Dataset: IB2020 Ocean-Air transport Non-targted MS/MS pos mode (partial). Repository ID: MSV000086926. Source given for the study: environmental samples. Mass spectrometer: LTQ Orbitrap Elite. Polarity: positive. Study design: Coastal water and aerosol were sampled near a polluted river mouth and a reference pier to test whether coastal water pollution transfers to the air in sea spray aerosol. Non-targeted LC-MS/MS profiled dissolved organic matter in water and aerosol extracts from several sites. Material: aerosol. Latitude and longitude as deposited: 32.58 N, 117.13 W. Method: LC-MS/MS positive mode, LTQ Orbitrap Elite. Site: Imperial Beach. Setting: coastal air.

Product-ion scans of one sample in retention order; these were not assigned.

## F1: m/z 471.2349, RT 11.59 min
142.931 (1), 142.942 (2), 351.286 (1), 471.235 (100)

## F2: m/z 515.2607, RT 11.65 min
142.938 (1), 395.312 (3), 396.316 (1), 515.261 (100)

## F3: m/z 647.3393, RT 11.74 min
527.390 (4), 528.395 (1), 567.381 (1), 647.339 (100)

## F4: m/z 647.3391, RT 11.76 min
527.390 (3), 528.393 (1), 647.339 (100)

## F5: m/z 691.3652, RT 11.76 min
571.416 (3), 572.418 (1), 691.365 (100)

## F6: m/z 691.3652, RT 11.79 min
571.416 (3), 572.418 (1), 691.365 (100)

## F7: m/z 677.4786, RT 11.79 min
677.354 (3), 677.479 (100)

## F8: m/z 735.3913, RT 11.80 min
615.443 (2), 616.449 (1), 735.392 (100)

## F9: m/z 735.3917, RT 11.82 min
615.442 (3), 616.443 (1), 735.391 (100)

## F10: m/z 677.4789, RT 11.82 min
677.350 (7), 677.479 (100)

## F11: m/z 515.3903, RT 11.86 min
515.267 (13), 515.390 (100)

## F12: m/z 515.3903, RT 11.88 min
515.270 (12), 515.391 (100)

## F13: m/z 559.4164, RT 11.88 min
439.338 (1), 559.416 (100)

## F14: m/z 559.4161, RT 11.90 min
439.337 (1), 559.416 (100)

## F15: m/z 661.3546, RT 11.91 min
512.530 (1), 541.406 (3), 542.406 (1), 581.396 (1), 661.355 (100)

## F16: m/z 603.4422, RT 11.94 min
98.096 (1), 225.159 (2), 483.365 (1), 603.443 (100)

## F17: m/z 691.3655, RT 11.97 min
307.731 (1), 436.299 (1), 571.417 (3), 572.414 (1), 691.357 (100)

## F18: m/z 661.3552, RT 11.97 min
541.407 (3), 542.406 (1), 661.355 (100)

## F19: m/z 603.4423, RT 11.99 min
98.096 (1), 225.160 (1), 483.364 (1), 603.442 (100)

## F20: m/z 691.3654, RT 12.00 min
571.418 (3), 572.414 (1), 691.372 (100)

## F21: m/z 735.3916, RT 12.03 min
95.108 (28), 98.121 (28), 123.116 (35), 213.180 (32), 254.732 (31), 255.082 (32), 385.179 (33), 447.334 (29), 570.634 (29), 579.885 (33), 615.436 (100), 616.444 (33), 641.917 (31), 661.362 (28)

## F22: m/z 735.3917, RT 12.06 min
98.003 (1), 132.862 (1), 150.975 (1), 168.169 (1), 341.265 (1), 365.409 (1), 393.357 (1), 509.459 (1), 549.224 (1), 615.438 (2), 735.381 (100)

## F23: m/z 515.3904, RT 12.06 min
515.264 (21), 515.391 (100)

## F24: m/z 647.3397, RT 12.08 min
527.389 (4), 528.391 (1), 567.379 (1), 647.339 (100)

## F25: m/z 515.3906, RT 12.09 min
395.312 (1), 515.391 (100)

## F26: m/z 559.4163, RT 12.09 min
439.336 (2), 559.416 (100)

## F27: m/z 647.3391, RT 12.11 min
527.390 (4), 528.389 (1), 609.887 (1), 647.339 (100)

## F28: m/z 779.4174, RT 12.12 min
98.947 (1), 246.199 (1), 247.748 (1), 313.725 (1), 341.264 (2), 385.291 (2), 389.881 (1), 458.522 (1), 500.992 (1), 506.783 (1), 582.590 (1), 659.463 (2), 748.671 (1), 779.417 (100)

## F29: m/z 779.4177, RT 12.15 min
126.994 (1), 160.076 (1), 199.104 (1), 233.139 (1), 303.176 (2), 341.265 (3), 354.082 (1), 355.282 (1), 385.290 (2), 429.317 (2), 481.860 (1), 633.444 (1), 659.464 (1), 779.417 (100)

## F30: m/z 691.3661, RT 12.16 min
313.235 (1), 341.264 (1), 571.415 (3), 572.417 (1), 691.360 (100)
